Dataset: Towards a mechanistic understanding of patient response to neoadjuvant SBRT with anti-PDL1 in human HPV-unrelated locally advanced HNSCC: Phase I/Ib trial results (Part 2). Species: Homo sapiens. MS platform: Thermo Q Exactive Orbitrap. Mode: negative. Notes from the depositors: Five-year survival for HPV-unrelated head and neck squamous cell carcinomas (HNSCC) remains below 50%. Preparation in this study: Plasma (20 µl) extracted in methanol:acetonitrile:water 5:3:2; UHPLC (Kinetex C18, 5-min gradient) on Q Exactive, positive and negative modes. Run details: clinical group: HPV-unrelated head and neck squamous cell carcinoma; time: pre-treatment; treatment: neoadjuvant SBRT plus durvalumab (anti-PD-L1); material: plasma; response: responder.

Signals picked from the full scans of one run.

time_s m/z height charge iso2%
108 253.017 1.6e4 - -
108 198.839 1.3e4 - -
108 102.018 1.1e4 - -
109 267.124 1.6e5 - -
109 159.117 1.5e5 - -
109 117.070 1.2e5 - -
109 443.244 1.1e5 - -
109 383.226 9.2e4 - -
109 305.080 8.5e4 - -
109 119.049 7.5e4 - -
109 119.085 6.8e4 - -
109 251.038 6.4e4 - -
109 279.077 5.7e4 - -
109 371.190 5.6e4 - -
109 478.198 5.2e4 - -
109 468.649 5.1e4 - -
109 317.106 4.9e4 - -
109 107.049 3.9e4 - -
109 343.140 3.8e4 - -
109 297.134 3.3e4 - -
109 505.208 2.9e4 - -
109 168.102 2.7e4 - -
109 302.073 2.7e4 - -
109 209.085 2.6e4 - -
109 155.865 2.4e4 - -
109 357.093 2.3e4 - -
109 152.967 1.6e4 - -
109 278.051 1.5e4 - -
109 211.097 3.4e4 - -
109 253.054 3.2e4 - -
109 365.939 2.1e4 - -
110 227.129 1.6e5 - -
110 146.024 1.3e5 1 -
110 165.055 1.3e5 - -
110 153.055 9.7e4 - -
110 191.107 7.0e4 - -
110 135.044 6.4e4 - -
110 165.091 6.3e4 - -
110 287.087 6.3e4 - -
110 629.225 6.1e4 - -
110 427.216 5.6e4 - -
110 359.171 5.3e4 - -
110 443.141 4.9e4 1 -
110 237.113 4.2e4 - -
110 276.054 4.0e4 - -
110 399.919 3.6e4 - -
110 363.943 3.5e4 - -
110 401.916 3.5e4 - -
110 339.003 3.4e4 - -
110 295.155 3.2e4 - -
110 297.065 3.1e4 - -
110 197.118 2.9e4 - -
110 503.323 2.9e4 - -
110 135.055 2.8e4 - -
110 76.968 2.8e4 - -
110 347.163 2.7e4 - -
110 108.055 2.6e4 - -
110 181.086 2.5e4 - -
110 125.060 2.2e4 - -
110 302.197 1.9e4 - -
110 164.082 1.6e4 - -
110 611.380 1.4e4 - -
110 92.032 1.4e4 - -
110 118.931 1.3e4 - -
110 279.048 1.3e4 - -
110 141.127 1.1e4 - -
110 149.060 1.4e5 - -
110 199.133 9.2e4 - -
110 481.280 2.8e4 - -
110 127.014 1.3e4 - -
110 253.108 9.9e4 - -
110 362.970 3.9e4 - -
110 679.262 3.3e4 - -
110 590.346 2.5e4 - -
110 195.102 2.3e4 - -
111 565.334 2.7e4 - -
111 265.093 2.4e4 - -
111 132.899 2.2e4 - -
111 136.015 1.6e4 - -
111 159.938 1.6e4 - -
111 608.318 1.5e4 - -
111 335.021 1.1e4 - -
111 290.197 1.3e5 - -
111 455.247 6.3e4 - -
111 304.213 5.7e4 - -
111 272.187 4.9e4 - -
111 397.223 3.3e4 - -
111 157.101 2.7e4 - -
111 92.926 1.6e4 - -
111 94.924 1.1e4 - -
112 251.129 1.0e5 - -
112 412.966 9.8e4 - -
112 213.149 5.7e4 - -
112 253.144 4.5e4 - -
112 182.988 3.0e4 - -
112 530.302 2.9e4 - -
112 281.139 2.7e4 - -
112 127.112 2.0e4 - -
112 253.093 1.7e4 - -
112 137.891 1.6e4 - -
